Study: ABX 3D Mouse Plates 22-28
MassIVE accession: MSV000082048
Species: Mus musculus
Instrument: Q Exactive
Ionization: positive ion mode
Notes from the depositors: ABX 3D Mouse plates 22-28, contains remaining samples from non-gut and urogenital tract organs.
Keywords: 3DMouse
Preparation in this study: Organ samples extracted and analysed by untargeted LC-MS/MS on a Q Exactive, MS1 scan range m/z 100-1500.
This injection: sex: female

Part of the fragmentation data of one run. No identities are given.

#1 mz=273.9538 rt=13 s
84.960|0.036
90.977|0.545
113.000|0.102
122.924|1.000
204.957|0.030
232.928|0.267
250.938|0.047

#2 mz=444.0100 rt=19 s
152.056|0.458
165.034|0.036
235.005|0.145
302.046|0.037
346.038|1.000
364.047|0.258
427.693|0.030

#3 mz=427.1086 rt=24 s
130.050|0.031
136.062|0.371
159.028|1.000
234.178|0.031
291.070|0.379

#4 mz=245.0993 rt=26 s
86.097|0.318
132.065|0.583
200.782|0.071
208.086|0.067
245.100|1.000

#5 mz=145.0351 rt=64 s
84.960|0.144
97.008|0.044
104.009|0.040
121.966|0.042
122.019|1.000

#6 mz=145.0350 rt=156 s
84.960|0.112
97.008|0.054
104.008|0.037
121.966|0.037
122.019|1.000

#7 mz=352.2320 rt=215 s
57.515|0.050
75.661|0.042
82.711|0.049
203.610|0.052
249.194|0.305
269.505|0.058
292.199|1.000
340.571|0.059
352.231|0.907

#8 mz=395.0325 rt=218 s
349.025|0.038
362.928|0.033
367.038|0.879
368.039|0.065
370.027|0.112
385.049|1.000

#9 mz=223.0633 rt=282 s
51.996|0.130
84.960|0.166
88.921|0.133
118.155|0.172
176.980|0.838
194.903|0.153
199.997|1.000
223.063|0.965

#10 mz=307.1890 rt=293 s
57.034|0.126
81.070|0.131
95.085|0.104
107.049|0.104
111.044|0.255
135.080|0.103
163.075|0.112
233.154|0.107
289.179|1.000
307.188|0.595

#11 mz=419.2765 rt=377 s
90.977|0.076
170.208|0.040
288.801|0.042
419.276|1.000

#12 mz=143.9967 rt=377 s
62.929|0.121
84.960|0.962
97.008|0.085
102.970|0.140
103.955|0.066
116.972|0.062
120.023|0.150
120.965|0.110
121.966|0.739
122.019|1.000

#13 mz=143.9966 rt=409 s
62.929|0.129
70.013|0.080
79.018|0.270
84.960|0.761
88.023|0.092
102.970|0.083
103.955|0.120
120.965|0.186
121.966|1.000
122.019|0.491

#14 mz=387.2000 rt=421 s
285.173|0.112
303.182|0.100
347.219|1.000

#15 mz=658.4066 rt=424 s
86.096|0.263
124.999|0.040
146.982|0.045
184.073|1.000
432.377|0.031
475.340|0.151
622.127|0.036

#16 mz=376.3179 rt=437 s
57.070|0.010
84.959|0.010
108.119|0.007
132.135|0.007
243.109|0.006
309.789|0.007
335.219|0.014
376.318|1.000

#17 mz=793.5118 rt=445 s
184.073|0.089
319.194|1.000
320.198|0.079
337.204|0.833
338.207|0.057
360.219|0.051
393.231|0.349
439.237|0.057

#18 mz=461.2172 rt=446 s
106.095|0.070
106.852|0.067
111.934|0.064
198.989|0.676
260.828|0.068
387.181|1.000
461.217|0.272

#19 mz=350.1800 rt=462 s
72.937|0.063
90.948|0.036
305.119|0.115
307.135|0.540
309.150|1.000
310.154|0.125
325.145|0.074
327.161|0.969
328.163|0.040
350.177|0.068

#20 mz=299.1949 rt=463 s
58.993|0.057
70.999|0.059
80.972|0.069
80.976|0.079
240.084|0.080
250.087|0.067
299.195|1.000

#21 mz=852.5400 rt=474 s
86.096|0.602
112.873|0.057
146.981|0.107
184.073|1.000
277.022|0.065
635.463|0.070

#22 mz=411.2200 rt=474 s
72.937|0.059
146.974|0.109
333.151|0.111
335.166|0.544
337.182|1.000
338.186|0.108
353.177|0.081
355.193|0.752
356.196|0.080
411.219|0.101

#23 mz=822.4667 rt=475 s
62.982|0.072
88.997|0.254
162.907|0.069
184.073|0.124
327.227|1.000
328.230|0.071
430.176|0.150
444.154|0.047
822.469|0.094

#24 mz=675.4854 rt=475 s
319.194|1.000
320.197|0.066
321.210|0.399
337.205|0.935
338.208|0.074
339.220|0.848
340.227|0.033
395.249|0.133
675.487|0.032

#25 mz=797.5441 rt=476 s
86.096|0.087
133.981|0.053
184.073|1.000
291.831|0.055
321.211|0.171
323.692|0.046
339.220|0.437
372.709|0.053
395.247|0.071
752.436|0.058

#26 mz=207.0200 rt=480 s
84.960|0.063
115.964|1.000
133.974|0.279
156.991|0.049
165.113|0.063
165.991|0.077
184.001|0.102

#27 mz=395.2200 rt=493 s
116.972|0.330
116.984|0.306
158.995|0.415
173.011|0.603
174.990|0.781
177.005|0.464
189.005|0.687
313.166|0.410
331.178|1.000
349.190|0.475

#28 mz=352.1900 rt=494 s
72.937|0.050
81.070|0.055
307.135|0.251
309.151|0.508
311.167|0.268
327.162|0.231
329.178|1.000
330.181|0.076
347.188|0.457
352.195|0.054

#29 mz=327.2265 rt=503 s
58.959|0.040
109.094|0.053
174.210|0.047
196.935|0.056
327.226|1.000

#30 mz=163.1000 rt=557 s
55.935|0.032
72.937|0.260
90.947|0.117
105.033|0.039
113.963|0.860
122.071|0.091
131.974|0.366
163.098|1.000
